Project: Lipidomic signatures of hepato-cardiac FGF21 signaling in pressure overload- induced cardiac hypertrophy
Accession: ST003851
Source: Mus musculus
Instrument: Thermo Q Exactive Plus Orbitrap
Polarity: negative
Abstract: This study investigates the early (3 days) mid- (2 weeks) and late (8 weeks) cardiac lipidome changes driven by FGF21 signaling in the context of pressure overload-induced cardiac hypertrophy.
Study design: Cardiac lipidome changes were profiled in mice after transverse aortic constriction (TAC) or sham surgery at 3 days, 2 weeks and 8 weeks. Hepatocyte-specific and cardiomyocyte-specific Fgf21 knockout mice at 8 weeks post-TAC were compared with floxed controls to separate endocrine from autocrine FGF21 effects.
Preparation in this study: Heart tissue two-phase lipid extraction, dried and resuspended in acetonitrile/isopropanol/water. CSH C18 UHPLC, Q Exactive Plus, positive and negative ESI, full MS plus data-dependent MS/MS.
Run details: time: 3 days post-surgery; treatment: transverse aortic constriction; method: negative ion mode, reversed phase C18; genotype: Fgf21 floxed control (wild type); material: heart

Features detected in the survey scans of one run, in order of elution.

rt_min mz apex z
8.03 598.5059 1.3e5 -
8.03 545.0258 9.3e4 -
8.03 332.9985 7.0e4 -
8.03 673.0518 6.8e4 -
8.03 719.0366 6.6e4 -
8.03 511.0221 6.5e4 -
8.04 231.9313 1.3e5 -
8.04 849.5852 1.2e5 -
8.04 152.9954 1.2e5 -
8.04 285.0006 9.3e4 -
8.04 505.0120 8.0e4 -
8.04 403.0220 7.0e4 -
8.04 589.0322 6.9e4 -
8.04 467.0339 6.6e4 -
8.04 555.0296 6.5e4 -
8.05 841.5206 1.2e5 -
8.05 615.0294 8.3e4 -
8.05 449.0069 8.1e4 -
8.05 505.0327 7.3e4 -
8.05 473.0430 6.7e4 -
8.07 242.1761 7.6e4 -
8.07 693.0382 6.5e4 -
8.08 743.5342 1.3e5 -
8.08 475.0224 1.0e5 -
8.08 157.8997 7.7e4 -
8.08 335.0141 6.5e4 -
8.09 916.4204 1.0e5 1
8.09 267.0098 8.7e4 -
8.09 493.0130 7.1e4 -
8.09 808.5504 7.1e4 -
8.10 159.9775 1.7e5 -
8.10 515.0153 8.6e4 -
8.10 299.0161 7.2e4 -
8.10 152.9953 7.2e4 -
8.10 733.0524 6.9e4 -
8.10 587.0361 6.5e4 -
8.11 837.5499 3.1e5 1
8.11 174.9550 2.2e5 -
8.11 202.8564 8.2e4 -
8.11 902.4645 7.8e4 1
8.11 891.4291 7.8e4 -
8.11 915.4210 7.7e4 -
8.11 763.5703 7.6e4 -
8.11 563.0162 7.1e4 -
8.11 603.0477 6.6e4 -
8.13 862.5615 1.1e5 -
8.14 918.4210 1.2e5 -
8.14 617.0260 8.6e4 -
8.15 840.5171 2.5e5 -
8.15 861.4601 9.5e4 -
8.15 467.0140 7.3e4 -
8.15 735.0488 7.0e4 -
8.15 575.0162 6.7e4 -
8.15 361.0130 6.6e4 -
8.16 920.4607 2.8e5 -
8.16 259.9010 1.2e5 -
8.17 198.8635 1.5e5 -
8.17 429.0372 9.4e4 -
8.17 161.9123 8.2e4 -
8.17 391.0026 7.4e4 -
8.17 353.0051 7.0e4 -
8.17 477.0381 6.7e4 -
8.19 205.0086 7.7e4 -
8.19 397.0310 7.4e4 -
8.19 431.0331 6.8e4 -
8.20 911.4300 1.1e5 -
8.20 180.9885 8.6e4 -
8.20 609.0386 6.9e4 -
8.20 230.9881 6.9e4 -
8.21 212.9972 9.7e4 -
8.21 197.0023 8.7e4 -
8.21 875.5668 8.6e4 -
8.21 220.8868 8.4e4 -
8.21 229.0090 8.3e4 -
8.21 182.9864 7.6e4 -
8.21 276.9917 7.3e4 -
8.21 575.0530 6.5e4 -
8.22 469.0298 1.2e5 -
8.22 300.9920 9.0e4 -
8.22 413.0060 7.5e4 -
8.22 399.0270 7.1e4 -
8.22 215.0130 6.7e4 -
8.22 389.0062 6.4e4 -
8.23 848.4560 1.1e5 1
8.23 152.9956 8.4e4 -
8.23 363.0095 7.9e4 -
8.23 451.0394 7.5e4 -
8.23 335.0142 7.1e4 -
8.23 377.0250 7.0e4 -
8.23 559.0216 6.9e4 -
8.23 208.9836 6.5e4 -
8.23 193.0861 6.5e4 -
8.24 1207.7703 2.0e5 1
8.24 200.1185 1.1e5 -
8.24 541.0311 7.7e4 -
8.24 301.9560 7.4e4 -
8.24 297.0171 7.1e4 -
8.26 215.8454 1.6e5 -
8.26 826.5624 1.5e5 -
8.26 305.0033 7.6e4 -
